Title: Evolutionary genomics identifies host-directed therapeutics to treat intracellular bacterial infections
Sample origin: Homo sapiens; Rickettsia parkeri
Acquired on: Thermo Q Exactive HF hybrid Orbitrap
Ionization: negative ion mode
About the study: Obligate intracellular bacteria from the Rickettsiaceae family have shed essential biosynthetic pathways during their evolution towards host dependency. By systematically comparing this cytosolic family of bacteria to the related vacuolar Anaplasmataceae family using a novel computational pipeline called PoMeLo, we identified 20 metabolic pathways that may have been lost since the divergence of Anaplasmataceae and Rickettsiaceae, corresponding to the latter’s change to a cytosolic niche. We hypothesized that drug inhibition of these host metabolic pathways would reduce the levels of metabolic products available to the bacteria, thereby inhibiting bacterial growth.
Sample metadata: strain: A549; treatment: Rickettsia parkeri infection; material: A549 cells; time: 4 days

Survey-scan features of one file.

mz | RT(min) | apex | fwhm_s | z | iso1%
433.3324 | 2.59 | 3.5e5 | 4 | 1 | 38
423.2783 | 2.61 | 4.7e5 | 4 | - | -
600.3679 | 2.64 | 2.1e5 | 3 | 1 | 48
594.3782 | 2.65 | 2.6e5 | 4 | 1 | 31
608.3943 | 2.66 | 3.2e5 | 4 | 1 | 35
327.2904 | 2.66 | 3.0e5 | 3 | 1 | 22
463.3070 | 2.68 | 1.9e5 | 3 | - | -
439.3065 | 2.69 | 6.1e5 | 4 | 1 | 27
317.2483 | 2.71 | 4.8e5 | 3 | 1 | 25
425.2910 | 2.71 | 2.9e5 | 4 | - | -
506.3252 | 2.72 | 3.7e5 | 5 | - | -
545.3535 | 2.72 | 4.8e5 | 4 | 1 | 33
527.3426 | 2.73 | 2.3e5 | 3 | 1 | 41
600.3674 | 2.79 | 5.5e5 | 3 | 1 | 39
552.3672 | 2.80 | 1.5e6 | 3 | 1 | 34
506.3248 | 2.80 | 3.3e5 | 4 | - | -
375.2749 | 2.81 | 1.2e6 | 3 | 1 | 27
365.2461 | 2.81 | 1.1e6 | 3 | 1 | 23
372.2750 | 2.81 | 2.5e5 | 2 | - | -
492.3453 | 2.81 | 2.5e5 | 3 | - | -
549.3673 | 2.81 | 2.3e5 | 3 | - | -
368.2467 | 2.81 | 2.1e5 | 4 | - | -
648.3867 | 2.81 | 1.9e5 | 3 | - | -
381.3371 | 2.81 | 6.0e5 | 5 | - | -
495.2250 | 2.81 | 2.2e5 | 2 | - | -
444.3151 | 2.82 | 5.2e5 | 3 | 1 | 27
585.5109 | 2.82 | 4.4e5 | 2 | - | -
463.3279 | 2.83 | 9.5e5 | 5 | 1 | 36
587.5079 | 2.83 | 9.3e5 | 3 | 1 | 42
323.2200 | 2.83 | 7.6e5 | 3 | - | -
506.3775 | 2.83 | 3.3e5 | 3 | - | -
351.2203 | 2.83 | 2.5e5 | 3 | - | -
508.3492 | 2.83 | 2.4e5 | 3 | - | -
695.3124 | 2.83 | 1.7e6 | 3 | - | -
681.2966 | 2.83 | 1.4e6 | 2 | 1 | 33
511.4728 | 2.83 | 1.3e6 | 3 | 1 | 44
419.2388 | 2.83 | 9.2e5 | 3 | - | -
698.2865 | 2.83 | 7.8e5 | 3 | - | -
678.2963 | 2.83 | 5.8e5 | 1 | - | -
534.3203 | 2.83 | 5.4e5 | 3 | - | -
358.1510 | 2.83 | 3.9e5 | 5 | - | -
298.1297 | 2.83 | 3.4e5 | 3 | - | -
309.1732 | 2.83 | 3.0e5 | 7 | - | -
433.3346 | 2.83 | 2.9e5 | 3 | - | -
355.1581 | 2.83 | 2.2e5 | 2 | - | -
413.2220 | 2.84 | 5.5e5 | 3 | - | -
578.3467 | 2.84 | 5.4e5 | 4 | - | -
491.3592 | 2.84 | 5.1e5 | 4 | - | -
292.1916 | 2.84 | 4.8e5 | 2 | - | -
405.2229 | 2.84 | 4.5e5 | 3 | - | -
395.2649 | 2.84 | 4.1e5 | 3 | - | -
615.4588 | 2.84 | 4.1e5 | 3 | - | -
236.1049 | 2.84 | 3.8e5 | 3 | - | -
501.2423 | 2.84 | 3.8e5 | 3 | - | -
490.2996 | 2.85 | 6.3e5 | 3 | 1 | 50
301.7957 | 2.85 | 6.0e5 | 3 | - | -
637.5242 | 2.86 | 1.3e6 | 3 | 1 | 49
611.5050 | 2.86 | 1.3e6 | 3 | 1 | 50
373.2358 | 2.86 | 1.2e6 | 3 | - | -
469.2544 | 2.86 | 7.5e5 | 3 | - | -
301.7915 | 2.86 | 6.8e5 | 5 | - | -
635.5256 | 2.86 | 6.7e5 | 2 | - | -
390.2262 | 2.86 | 6.5e5 | 2 | - | -
401.2362 | 2.86 | 5.9e5 | 3 | - | -
221.1541 | 2.86 | 5.4e5 | 4 | - | -
633.4867 | 2.86 | 4.4e5 | 2 | - | -
403.3065 | 2.86 | 3.1e5 | 5 | - | -
297.1526 | 2.86 | 3.0e5 | 8 | - | -
233.1541 | 2.86 | 2.9e5 | 4 | - | -
685.5419 | 2.86 | 1.1e6 | 2 | 1 | 39
422.2912 | 2.86 | 9.1e5 | 3 | - | -
479.2126 | 2.86 | 4.3e5 | 3 | - | -
455.2390 | 2.86 | 4.0e5 | 4 | - | -
442.2807 | 2.87 | 6.1e5 | 3 | - | -
481.3314 | 2.87 | 4.2e5 | 6 | - | -
554.3829 | 2.88 | 1.3e6 | 3 | 1 | 37
628.3215 | 2.88 | 3.9e5 | 3 | - | -
546.3179 | 2.89 | 1.5e6 | 3 | 1 | 34
463.2889 | 2.89 | 4.9e5 | 3 | - | -
929.6381 | 2.89 | 2.2e5 | 2 | - | -
532.3020 | 2.89 | 7.2e5 | 4 | 1 | 25
718.4183 | 2.89 | 3.0e5 | 2 | - | -
614.3058 | 2.89 | 2.9e5 | 3 | - | -
710.3257 | 2.89 | 2.2e5 | 1 | - | -
951.6190 | 2.89 | 2.0e5 | 2 | - | -
337.2749 | 2.90 | 3.0e5 | 2 | - | -
522.2730 | 2.90 | 2.4e5 | 3 | - | -
655.4223 | 2.91 | 2.0e5 | 2 | - | -
427.3214 | 2.91 | 1.3e6 | 3 | 1 | 32
293.2486 | 2.91 | 9.6e5 | 5 | 1 | 22
534.3204 | 2.92 | 1.9e5 | 4 | - | -
612.3677 | 2.93 | 2.0e5 | 3 | 1 | 47
484.3056 | 2.95 | 6.6e5 | 3 | 1 | 23
548.3353 | 2.95 | 2.7e5 | 3 | 1 | 38
466.3303 | 2.95 | 1.5e6 | 3 | 1 | 25
398.2910 | 2.97 | 1.0e6 | 4 | 1 | 26
637.5423 | 2.98 | 7.5e5 | 3 | 1 | 37
413.2673 | 2.99 | 2.4e5 | 2 | - | -
562.2079 | 3.00 | 4.6e5 | 2 | - | -
301.7953 | 3.00 | 3.8e5 | 3 | - | -
521.2409 | 3.00 | 2.0e5 | 2 | - | -
445.2546 | 3.01 | 1.1e6 | 5 | - | -
327.2539 | 3.01 | 4.4e5 | 4 | - | -
527.2577 | 3.01 | 4.2e5 | 4 | - | -
490.3302 | 3.01 | 4.0e5 | 6 | - | -
366.2257 | 3.01 | 3.7e5 | 4 | - | -
653.5371 | 3.01 | 3.1e5 | 3 | - | -
298.1295 | 3.01 | 2.1e5 | 4 | - | -
349.2359 | 3.01 | 1.2e6 | 4 | 1 | 23
377.2364 | 3.01 | 8.4e5 | 5 | - | -
585.4868 | 3.01 | 8.0e5 | 4 | 1 | 47
466.3009 | 3.01 | 6.7e5 | 5 | - | -
432.2421 | 3.01 | 2.8e5 | 4 | - | -
299.2588 | 3.01 | 2.4e5 | 6 | - | -
653.4748 | 3.01 | 2.3e5 | 2 | - | -
301.7879 | 3.02 | 4.8e5 | 5 | - | -
369.3006 | 3.02 | 4.4e5 | 3 | - | -
439.2376 | 3.02 | 4.4e5 | 4 | - | -
685.5635 | 3.02 | 3.6e5 | 4 | - | -
393.2955 | 3.02 | 3.4e5 | 4 | - | -
513.2419 | 3.02 | 3.4e5 | 6 | - | -
279.9315 | 3.02 | 2.4e5 | 3 | - | -
580.3860 | 3.02 | 2.2e5 | 4 | - | -
393.2839 | 3.02 | 2.1e5 | 9 | - | -
365.3420 | 3.02 | 2.0e5 | 7 | - | -
367.2437 | 3.03 | 1.5e6 | 10 | 1 | 29
667.4897 | 3.03 | 7.7e5 | 3 | 1 | 48
294.1789 | 3.03 | 5.4e5 | 7 | - | -
942.1054 | 3.03 | 4.6e5 | 2 | - | -
473.2825 | 3.03 | 3.4e5 | 3 | - | -
727.6098 | 3.03 | 3.3e5 | 4 | - | -
718.2146 | 3.03 | 3.1e5 | 2 | - | -
626.3832 | 3.03 | 2.8e5 | 3 | - | -
344.1354 | 3.03 | 2.8e5 | 5 | - | -
446.2581 | 3.03 | 2.8e5 | 5 | - | -
423.2601 | 3.03 | 2.7e5 | 5 | - | -
271.2276 | 3.03 | 2.1e5 | 7 | - | -
352.2126 | 3.03 | 2.1e5 | 6 | - | -
431.2388 | 3.04 | 7.9e5 | 5 | - | -
562.3516 | 3.04 | 4.5e5 | 3 | - | -
686.5665 | 3.04 | 2.6e5 | 3 | - | -
391.2737 | 3.04 | 2.6e5 | 5 | - | -
408.3346 | 3.04 | 2.5e5 | 2 | - | -
509.3512 | 3.04 | 2.0e5 | 5 | - | -
422.3501 | 3.04 | 6.5e5 | 2 | - | -
560.3360 | 3.04 | 3.4e5 | 3 | - | -
378.2761 | 3.07 | 9.5e5 | 56 | - | -
472.2399 | 3.07 | 2.5e5 | 6 | - | -
615.2958 | 3.08 | 4.7e5 | 4 | - | -
629.3110 | 3.09 | 5.1e5 | 4 | - | -
1035.6015 | 3.09 | 3.6e5 | 3 | - | -
797.5805 | 3.09 | 1.2e6 | 4 | 1 | 59
650.3563 | 3.09 | 4.7e5 | 4 | 1 | 54
250.1447 | 3.09 | 2.6e5 | 32 | - | -
623.2954 | 3.09 | 2.6e5 | 3 | - | -
549.2647 | 3.09 | 2.0e5 | 3 | - | -
494.1055 | 3.10 | 1.5e6 | 2 | - | -
989.6707 | 3.10 | 1.4e6 | 3 | 1 | 70
492.1086 | 3.10 | 1.4e6 | 2 | - | -
242.1760 | 3.10 | 7.5e5 | 3 | - | -
339.1997 | 3.10 | 6.3e5 | 33 | - | -
301.7951 | 3.10 | 3.6e5 | 6 | - | -
1441.8931 | 3.10 | 3.3e5 | 2 | - | -
679.5520 | 3.10 | 3.0e5 | 3 | - | -
338.1970 | 3.10 | 2.6e5 | 3 | - | -
353.2003 | 3.10 | 2.6e5 | 4 | - | -
312.1721 | 3.10 | 2.1e5 | 5 | - | -
441.3221 | 3.11 | 1.4e6 | 3 | 1 | 36
301.7881 | 3.11 | 6.4e5 | 2 | - | -
652.2372 | 3.11 | 4.7e5 | 2 | - | -
549.3373 | 3.11 | 4.3e5 | 3 | - | -
563.2785 | 3.11 | 3.4e5 | 3 | - | -
550.2828 | 3.12 | 1.7e6 | 5 | 1 | 30
427.3060 | 3.12 | 6.9e5 | 3 | 1 | 30
616.2988 | 3.12 | 3.4e5 | 3 | - | -
417.2780 | 3.12 | 2.3e5 | 2 | - | -
523.2632 | 3.12 | 5.6e5 | 4 | - | -
639.2711 | 3.12 | 4.5e5 | 4 | - | -
270.2521 | 3.12 | 4.2e5 | 4 | - | -
449.3486 | 3.12 | 3.5e5 | 2 | - | -
363.2520 | 3.12 | 3.1e5 | 2 | - | -
241.2171 | 3.12 | 2.9e5 | 47 | - | -
387.2755 | 3.12 | 2.8e5 | 19 | - | -
383.3170 | 3.12 | 2.5e5 | 2 | - | -
267.2330 | 3.12 | 2.3e5 | 66 | - | -
525.2598 | 3.12 | 2.2e5 | 2 | - | -
478.3303 | 3.14 | 2.0e5 | 2 | - | -
462.2900 | 3.14 | 1.1e6 | 2 | 1 | 23
462.3266 | 3.16 | 2.0e5 | 2 | - | -
956.1216 | 3.16 | 7.2e5 | 2 | 1 | 32
448.3104 | 3.16 | 2.9e5 | 3 | - | -
639.5421 | 3.17 | 6.3e5 | 2 | 1 | 46
457.2551 | 3.17 | 2.4e5 | 2 | - | -
471.2705 | 3.17 | 2.3e5 | 6 | 1 | 33
492.3156 | 3.17 | 2.1e5 | 2 | - | -
690.1837 | 3.18 | 1.3e6 | 2 | 1 | 32
389.2677 | 3.18 | 7.2e5 | 2 | 1 | 34
640.3999 | 3.18 | 5.5e5 | 2 | 1 | 34
375.2518 | 3.18 | 2.9e5 | 3 | 1 | 25
403.2522 | 3.18 | 2.3e5 | 2 | - | -
512.2867 | 3.19 | 3.0e5 | 2 | - | -
524.3230 | 3.19 | 2.4e5 | 2 | - | -
405.2661 | 3.20 | 2.1e5 | 3 | - | -
242.1760 | 3.20 | 1.7e6 | 2 | 1 | 15
634.2972 | 3.20 | 1.1e6 | 2 | 1 | 32
467.3207 | 3.20 | 1.0e6 | 2 | 1 | 32
644.3943 | 3.20 | 4.0e5 | 2 | 1 | 41
544.3864 | 3.21 | 2.6e5 | 3 | 1 | 23
451.3099 | 3.22 | 9.6e5 | 2 | 1 | 26
386.3278 | 3.22 | 2.2e5 | 3 | - | -
580.3630 | 3.23 | 3.6e5 | 4 | 1 | 49
469.2659 | 3.23 | 2.1e5 | 21 | 1 | 30
478.3306 | 3.24 | 5.7e5 | 2 | 1 | 23
446.3313 | 3.24 | 1.3e6 | 3 | 1 | 21
439.3221 | 3.24 | 6.9e5 | 3 | 1 | 25
636.4256 | 3.25 | 3.7e5 | 3 | 1 | 34
610.4100 | 3.25 | 3.5e5 | 3 | 1 | 44
622.4098 | 3.25 | 2.8e5 | 3 | - | -
596.3950 | 3.25 | 2.6e5 | 2 | 1 | 37
432.3156 | 3.25 | 2.2e5 | 2 | 1 | 29
373.2962 | 3.26 | 3.5e5 | 3 | - | -
604.3657 | 3.26 | 1.9e5 | 2 | - | -
606.3789 | 3.26 | 4.7e5 | 5 | 1 | 41
970.1375 | 3.27 | 6.2e5 | 2 | 1 | 25
684.2936 | 3.27 | 5.4e5 | 2 | 1 | 27
524.1528 | 3.28 | 3.9e5 | 2 | - | -
297.2798 | 3.29 | 2.1e5 | 7 | - | -
666.2531 | 3.29 | 4.8e5 | 2 | - | -
729.2492 | 3.29 | 2.7e5 | 2 | - | -
280.2364 | 3.29 | 1.9e5 | 21 | - | -
381.2289 | 3.30 | 5.2e5 | 2 | - | -
441.2508 | 3.30 | 5.1e5 | 2 | 1 | 30
427.2344 | 3.30 | 3.2e5 | 2 | 1 | 30
467.3380 | 3.31 | 9.4e5 | 3 | 1 | 29
453.3228 | 3.31 | 4.5e5 | 2 | 1 | 30
443.2937 | 3.31 | 3.8e5 | 2 | 1 | 24
393.2840 | 3.31 | 2.8e5 | 9 | - | -
345.2798 | 3.31 | 4.4e5 | 3 | - | -
453.3953 | 3.31 | 2.1e5 | 4 | - | -
662.4416 | 3.31 | 2.0e5 | 3 | - | -
901.5479 | 3.32 | 5.1e5 | 3 | 1 | 49
355.3219 | 3.32 | 4.2e5 | 5 | 1 | 38
899.5066 | 3.32 | 2.6e5 | 3 | 1 | 48
422.3641 | 3.32 | 2.1e5 | 3 | - | -
383.2958 | 3.33 | 1.2e6 | 3 | 1 | 27
628.3994 | 3.34 | 3.2e5 | 2 | 1 | 36
746.2465 | 3.34 | 3.0e5 | 2 | - | -
498.3628 | 3.34 | 2.6e5 | 2 | 1 | 41
399.3114 | 3.34 | 2.1e5 | 3 | - | -
734.2910 | 3.34 | 2.6e5 | 2 | 1 | 32
381.3375 | 3.35 | 4.8e5 | 8 | - | -
369.3011 | 3.35 | 3.0e5 | 3 | 1 | 25
770.4993 | 3.37 | 3.3e5 | 3 | - | -
534.3568 | 3.38 | 1.2e6 | 3 | 1 | 31
984.1524 | 3.39 | 8.6e5 | 2 | 1 | 28
763.4572 | 3.39 | 2.5e5 | 3 | 1 | 56
401.2673 | 3.39 | 2.2e5 | 3 | - | -
518.3308 | 3.39 | 2.2e5 | 2 | - | -
415.2831 | 3.39 | 5.5e5 | 3 | 1 | 42
665.5583 | 3.39 | 3.7e5 | 3 | 1 | 56
509.3302 | 3.39 | 2.5e5 | 2 | - | -
902.5492 | 3.39 | 2.2e5 | 3 | - | -
774.2767 | 3.39 | 2.1e5 | 2 | - | -
429.3371 | 3.40 | 6.5e5 | 3 | 1 | 34
786.4940 | 3.40 | 3.1e5 | 8 | - | -
590.2398 | 3.41 | 5.3e5 | 3 | 1 | 33
580.3987 | 3.41 | 3.9e5 | 3 | 1 | 42
479.3742 | 3.41 | 3.2e5 | 3 | 1 | 44
445.2603 | 3.41 | 2.3e5 | 21 | - | -
562.3516 | 3.42 | 6.3e5 | 3 | 1 | 26
594.4146 | 3.42 | 6.0e5 | 3 | 1 | 38
423.3844 | 3.42 | 4.8e5 | 3 | 1 | 37
935.5509 | 3.42 | 2.0e5 | 3 | 1 | 41
778.5611 | 3.44 | 3.5e5 | 3 | 1 | 38
460.3466 | 3.44 | 3.4e5 | 3 | 1 | 33
321.2799 | 3.44 | 1.1e6 | 3 | 1 | 21
560.3725 | 3.44 | 4.6e5 | 3 | 1 | 37
951.5466 | 3.44 | 3.6e5 | 3 | 1 | 53
701.2539 | 3.44 | 3.1e5 | 4 | 1 | 34
764.5460 | 3.44 | 2.7e5 | 3 | - | -
806.5569 | 3.45 | 3.8e5 | 2 | 1 | 40
792.5409 | 3.45 | 2.2e5 | 3 | - | -
743.2645 | 3.46 | 4.1e5 | 2 | 1 | 35
768.4837 | 3.46 | 3.8e5 | 5 | - | -
443.3382 | 3.46 | 2.9e5 | 7 | 1 | 38
582.4153 | 3.46 | 2.8e5 | 2 | - | -
680.2681 | 3.47 | 5.7e5 | 3 | 1 | 37
596.4310 | 3.47 | 3.8e5 | 2 | 1 | 39
365.3061 | 3.47 | 2.8e5 | 2 | - | -
534.1936 | 3.47 | 2.6e5 | 2 | - | -
559.3476 | 3.47 | 2.0e5 | 10 | - | -
403.3065 | 3.47 | 1.4e6 | 3 | 1 | 24
674.4966 | 3.47 | 3.5e5 | 2 | - | -
400.3071 | 3.47 | 2.8e5 | 3 | - | -
393.2774 | 3.48 | 1.1e6 | 2 | - | -
701.6110 | 3.48 | 7.3e5 | 2 | - | -
463.3439 | 3.48 | 4.3e5 | 4 | - | -
490.3571 | 3.48 | 3.9e5 | 2 | - | -
395.2756 | 3.48 | 3.5e5 | 2 | - | -
447.2706 | 3.49 | 1.6e6 | 4 | 1 | 23
641.5733 | 3.49 | 1.2e6 | 2 | 1 | 33
528.3907 | 3.49 | 9.7e5 | 2 | - | -
633.3437 | 3.49 | 7.7e5 | 37 | 1 | 46
776.5101 | 3.49 | 7.3e5 | 6 | 1 | 43
309.1733 | 3.49 | 5.8e5 | 3 | - | -
899.5324 | 3.49 | 5.1e5 | 4 | - | -
560.3340 | 3.49 | 4.8e5 | 3 | - | -
529.2738 | 3.49 | 4.7e5 | 4 | - | -
313.0786 | 3.49 | 3.7e5 | 3 | - | -
648.3713 | 3.49 | 3.1e5 | 4 | - | -
714.2739 | 3.49 | 2.9e5 | 2 | - | -
812.5095 | 3.49 | 2.7e5 | 4 | - | -
577.3242 | 3.49 | 2.3e5 | 5 | - | -
788.5091 | 3.49 | 2.0e5 | 6 | - | -
589.5185 | 3.49 | 1.5e6 | 3 | 1 | 53
729.6263 | 3.49 | 1.2e6 | 3 | 1 | 53
671.5217 | 3.49 | 1.2e6 | 3 | 1 | 45
675.3907 | 3.49 | 1.1e6 | 36 | 1 | 50
325.1844 | 3.49 | 1.1e6 | 4 | 1 | 25
687.5795 | 3.49 | 1.0e6 | 3 | 1 | 42
369.2408 | 3.49 | 8.6e5 | 4 | - | -
433.2546 | 3.49 | 8.6e5 | 3 | 1 | 25
717.2486 | 3.49 | 8.1e5 | 3 | - | -
383.1898 | 3.49 | 7.7e5 | 2 | - | -
481.3311 | 3.49 | 7.0e5 | 3 | - | -
301.7951 | 3.49 | 6.5e5 | 3 | - | -
310.2024 | 3.49 | 5.9e5 | 2 | - | -
441.2534 | 3.49 | 5.7e5 | 3 | - | -
298.1298 | 3.49 | 5.5e5 | 4 | - | -
753.5250 | 3.49 | 4.8e5 | 3 | - | -
344.1355 | 3.49 | 4.6e5 | 4 | - | -
472.2404 | 3.49 | 4.5e5 | 26 | - | -
352.2129 | 3.49 | 4.4e5 | 3 | - | -
507.3750 | 3.49 | 4.2e5 | 4 | - | -
515.2582 | 3.49 | 3.7e5 | 4 | - | -
369.3373 | 3.49 | 3.6e5 | 8 | - | -
482.3337 | 3.49 | 3.6e5 | 3 | - | -
493.3674 | 3.49 | 3.4e5 | 3 | - | -
512.2453 | 3.49 | 3.1e5 | 3 | - | -
338.1976 | 3.49 | 3.0e5 | 2 | - | -
244.0647 | 3.49 | 2.9e5 | 2 | - | -
351.2516 | 3.50 | 1.6e6 | 3 | 1 | 24
265.1480 | 3.50 | 1.6e6 | 3 | 1 | 15
464.3303 | 3.50 | 1.4e6 | 3 | - | -
379.2523 | 3.50 | 1.3e6 | 3 | 1 | 27
574.3494 | 3.50 | 1.3e6 | 3 | 1 | 37
359.2957 | 3.50 | 1.2e6 | 3 | - | -
311.1687 | 3.50 | 1.1e6 | 3 | - | -
329.2699 | 3.50 | 9.1e5 | 3 | - | -
301.7871 | 3.50 | 8.4e5 | 3 | - | -
419.3194 | 3.50 | 7.8e5 | 9 | - | -
358.1512 | 3.50 | 7.3e5 | 3 | - | -
236.1051 | 3.50 | 7.0e5 | 4 | - | -
586.3277 | 3.50 | 6.5e5 | 7 | - | -
221.1543 | 3.50 | 6.2e5 | 3 | - | -
360.2991 | 3.50 | 5.4e5 | 3 | - | -
826.5257 | 3.50 | 5.2e5 | 3 | - | -
353.2003 | 3.50 | 4.8e5 | 3 | - | -
561.3037 | 3.50 | 4.7e5 | 8 | - | -
544.2801 | 3.50 | 4.3e5 | 3 | - | -
770.4991 | 3.50 | 4.1e5 | 4 | - | -
287.9943 | 3.50 | 3.8e5 | 4 | - | -
284.6045 | 3.50 | 3.7e5 | 4 | - | -
292.1918 | 3.50 | 3.6e5 | 4 | - | -
465.3242 | 3.50 | 3.6e5 | 3 | - | -
933.5364 | 3.50 | 3.6e5 | 3 | - | -
281.9330 | 3.50 | 3.5e5 | 3 | - | -
374.2733 | 3.50 | 3.1e5 | 4 | - | -
379.2668 | 3.50 | 2.8e5 | 3 | - | -
582.4024 | 3.50 | 2.6e5 | 3 | - | -
612.3947 | 3.50 | 2.3e5 | 4 | - | -
630.3695 | 3.50 | 2.3e5 | 5 | - | -
256.0830 | 3.50 | 2.0e5 | 4 | - | -
450.3153 | 3.51 | 7.5e5 | 4 | - | -
998.1679 | 3.51 | 7.3e5 | 2 | - | -
226.0540 | 3.51 | 4.7e5 | 47 | - | -
445.3541 | 3.51 | 2.9e5 | 3 | - | -
419.2391 | 3.51 | 2.0e5 | 3 | - | -
672.4172 | 3.51 | 2.0e5 | 5 | - | -
329.2486 | 3.51 | 1.9e5 | 9 | - | -
441.3374 | 3.51 | 1.2e6 | 3 | - | -
774.2767 | 3.51 | 5.9e5 | 2 | - | -
839.4889 | 3.51 | 5.1e5 | 4 | - | -
383.3167 | 3.51 | 3.0e5 | 5 | - | -
677.3915 | 3.51 | 2.8e5 | 4 | - | -
673.4814 | 3.51 | 2.5e5 | 5 | - | -
295.2275 | 3.51 | 2.3e5 | 6 | - | -
903.5621 | 3.52 | 1.1e6 | 4 | 1 | 61
617.3659 | 3.52 | 1.9e5 | 8 | - | -
518.3621 | 3.53 | 3.9e5 | 3 | - | -
476.3417 | 3.54 | 4.3e5 | 2 | - | -
490.3576 | 3.54 | 2.3e5 | 2 | - | -
951.5461 | 3.54 | 1.9e5 | 3 | - | -
540.3183 | 3.55 | 4.9e5 | 3 | 1 | 29
802.5257 | 3.55 | 3.2e5 | 9 | 1 | 40
935.5516 | 3.55 | 1.9e5 | 5 | - | -
661.4404 | 3.56 | 1.9e5 | 3 | 1 | 65
789.4731 | 3.57 | 1.3e6 | 3 | 1 | 52
405.2678 | 3.57 | 3.8e5 | 4 | 1 | 19
494.3312 | 3.57 | 2.4e5 | 4 | 1 | 41
